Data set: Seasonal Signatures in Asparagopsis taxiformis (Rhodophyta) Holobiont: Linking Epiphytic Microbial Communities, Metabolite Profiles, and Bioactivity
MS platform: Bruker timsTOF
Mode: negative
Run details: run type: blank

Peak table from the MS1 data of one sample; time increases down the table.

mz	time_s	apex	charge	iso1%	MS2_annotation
450.8409	406	2.0e3	-	-
244.9061	407	4.0e3	-	-
416.8995	409	2.1e3	-	-
395.2441	410	2.4e3	-	-
270.9427	411	2.7e3	-	-
594.9643	412	4.4e3	-	-
228.9321	413	2.0e4	-	-
311.1689	415	2.7e4	1	18
309.1745	418	7.6e3	-	-
305.2159	420	1.4e4	1	19
246.9428	420	2.4e3	-	-
274.1814	421	1.2e4	-	-
199.1706	422	6.1e3	-	-
353.2011	425	4.4e3	-	-
325.1846	430	3.4e4	1	21
397.2270	430	3.2e3	-	-
471.1416	431	1.6e3	-	-
293.1781	432	1.2e4	1	17
235.1339	433	1.6e3	-	-
319.2315	435	4.7e3	-	-
392.8558	437	2.5e3	-	-
244.8751	441	2.0e3	-	-
138.9106	444	1.7e3	-	-
339.2002	445	2.9e4	1	21
225.1859	445	3.9e3	-	-
184.9681	445	1.8e3	-	-
653.3016	448	6.5e3	-	-
341.1974	449	1.8e3	-	-
337.2056	450	5.3e3	-	-
213.1862	451	3.1e3	-	-
381.2313	457	3.7e3	-	-
473.2825	458	1.8e4	1	29
425.2580	463	1.9e3	-	-
297.2438	463	1.7e3	-	-
321.2107	464	5.8e3	-	-
352.8632	468	3.7e3	-	-
118.9517	468	3.0e3	-	-
263.1648	469	3.3e3	-	-
313.2748	471	3.5e3	-	-
239.2017	472	7.7e3	-	-
233.1544	472	3.4e3	-	-
255.2330	473	3.5e4	1	18
246.8984	476	4.0e3	-	-
354.8596	478	1.6e3	-	-
227.2017	479	7.2e4	1	15
180.9263	480	2.5e3	-	-
286.8909	483	3.3e3	-	-
250.1448	486	2.8e3	-	-
205.1600	497	1.7e5	1	14
156.9550	498	2.0e3	-	-
253.2177	500	1.1e5	1	18
281.2490	502	9.5e3	1	21
469.2392	502	4.1e3	-	-
433.3328	502	1.6e3	-	-
443.1416	503	2.5e3	-	-
429.2138	503	1.7e3	-	-
575.2047	504	1.8e3	-	-
535.2118	508	2.7e3	-	-
241.2176	509	8.6e4	1	16
511.2510	509	2.0e3	-	-
353.3065	511	2.2e4	1	26
343.2677	511	2.7e3	-	-
327.1796	514	2.0e3	-	-
447.2568	515	1.6e3	-	-
429.2474	516	7.2e3	-	-
489.2684	516	3.5e3	-	-
341.3067	518	3.2e3	-	-
134.9732	519	3.3e3	-	-
487.2049	519	2.4e3	-	-
279.2332	520	2.1e4	1	19
430.2496	520	2.8e3	-	-
484.3053	522	9.8e3	1	31
691.2869	522	4.5e3	-	-
284.2599	524	5.9e3	-	-
351.2906	525	1.3e4	1	27
369.2808	525	2.4e3	-	-
365.2187	525	1.6e3	-	-
267.2331	527	2.6e4	1	20
307.1957	527	5.0e3	-	-
481.3320	527	2.7e3	-	-
534.3012	528	5.8e3	-	-
341.2690	528	3.4e3	-	-
527.1992	528	1.7e3	-	-
690.2834	530	1.4e4	-	-
467.2302	531	5.5e3	-	-
116.9725	531	2.9e3	-	-
466.2261	535	1.7e3	-	-
255.2330	537	1.2e6	1	17	C16H31O2-
585.5277	537	1.5e4	1	40
295.2255	537	5.2e3	-	-
323.2205	537	4.9e3	-	-
337.2357	537	4.4e3	-	-
672.2928	537	3.4e3	-	-
313.1918	537	3.2e3	-	-
561.4374	537	2.6e3	-	-
663.5041	537	2.5e3	-	-
729.6236	537	2.2e3	-	-
476.2758	538	3.8e3	-	-
496.2815	538	3.1e3	-	-
468.2320	540	2.2e3	-	-
456.2701	540	1.9e3	-	-
680.3174	542	6.1e3	-	-
521.2191	542	2.3e3	-	-
489.1918	542	2.0e3	-	-
487.1959	543	1.9e3	-	-
118.9268	543	1.7e3	-	-
700.3239	544	3.5e4	1	33
465.2241	544	4.9e3	-	-
516.2878	546	6.9e3	1	38
681.3203	546	2.0e3	-	-
676.2770	548	7.2e3	1	31
611.5440	549	2.9e3	-	-
666.3027	549	2.1e3	-	-
367.1631	549	1.6e3	-	-
281.2488	551	1.6e5	1	20
295.2644	551	1.7e4	1	20
605.4783	552	3.3e3	-	-
475.2525	554	1.7e3	-	-
411.2582	555	2.0e3	-	-
447.2379	556	4.1e3	-	-
592.4668	556	1.7e3	-	-
269.2489	558	8.5e4	1	18
410.2659	558	3.2e3	-	-
599.5439	558	2.4e3	-	-
443.2420	562	7.7e4	1	29
127.0013	562	2.0e3	-	-
407.2654	565	1.2e5	1	29
467.2865	565	3.3e4	1	33
591.4632	565	3.8e3	-	-
453.2709	568	2.6e4	1	30
448.2424	569	1.7e3	-	-
648.2489	571	2.0e3	-	-
652.2873	571	1.9e3	-	-
658.2773	572	1.4e4	-	-
672.2927	572	9.6e3	-	-
720.4067	572	2.0e3	-	-
488.2566	572	1.6e3	-	-
706.3909	576	4.7e3	-	-
720.2951	576	2.4e3	-	-
328.2855	576	2.1e3	-	-
765.4809	576	1.7e3	-	-
421.2812	579	1.9e3	-	-
295.2644	581	1.6e5	1	20
625.5594	581	3.7e3	1	53
470.4215	581	2.0e3	-	-
707.3942	581	2.0e3	-	-
410.4004	581	1.6e3	-	-
339.3270	584	1.2e4	1	21
381.3736	584	5.2e3	1	31
878.6478	586	2.2e3	1	63
456.2698	588	1.8e3	-	-
696.6146	588	1.8e3	-	-
423.4206	588	1.6e3	-	-
915.5982	588	1.6e3	-	-
686.3080	590	2.4e5	1	31
700.3237	590	1.3e5	1	31	C39H45F2N5O3P-
516.2878	590	2.2e4	1	31
640.3026	590	1.7e4	1	34
676.2780	590	1.3e4	1	30
476.2755	590	1.0e4	1	29
496.2816	590	9.3e3	1	31
391.0210	590	6.4e3	-	-
680.3176	590	6.2e3	1	29
556.3005	590	6.1e3	1	39
405.0366	590	5.8e3	-	-
332.2968	590	5.4e3	-	-
666.3024	590	4.3e3	1	34
536.2941	590	3.4e3	-	-
612.2722	590	3.3e3	-	-
305.0035	590	3.0e3	-	-
435.2966	590	2.2e3	-	-
658.2768	592	3.2e4	1	28
672.2926	592	2.0e4	1	29
488.2574	592	3.9e3	-	-
345.0159	592	3.5e3	-	-
842.6715	592	2.4e3	1	62
902.6933	592	2.4e3	1	51
365.3423	592	2.1e3	-	-
220.1469	592	1.9e3	-	-
732.5903	592	1.6e3	-	-
563.2481	594	2.1e3	-	-
283.2644	595	7.7e5	1	19
613.5593	595	1.9e4	1	50
441.2627	595	6.3e3	1	40
457.2584	595	1.6e3	-	-
694.3907	597	2.6e3	-	-
949.6096	603	4.9e3	1	48
479.3747	603	4.1e3	-	-
925.5665	603	2.9e3	-	-
309.2800	603	2.1e3	-	-
935.5949	604	3.1e3	-	-
720.3206	604	2.2e3	-	-
626.2711	606	3.4e3	-	-
239.0605	608	2.0e3	-	-
367.3581	610	8.4e4	1	26
218.8310	610	3.2e3	-	-
214.8350	610	3.1e3	-	-
697.6531	610	2.2e3	-	-
977.6404	612	9.2e3	1	59
644.5255	612	8.1e3	1	53
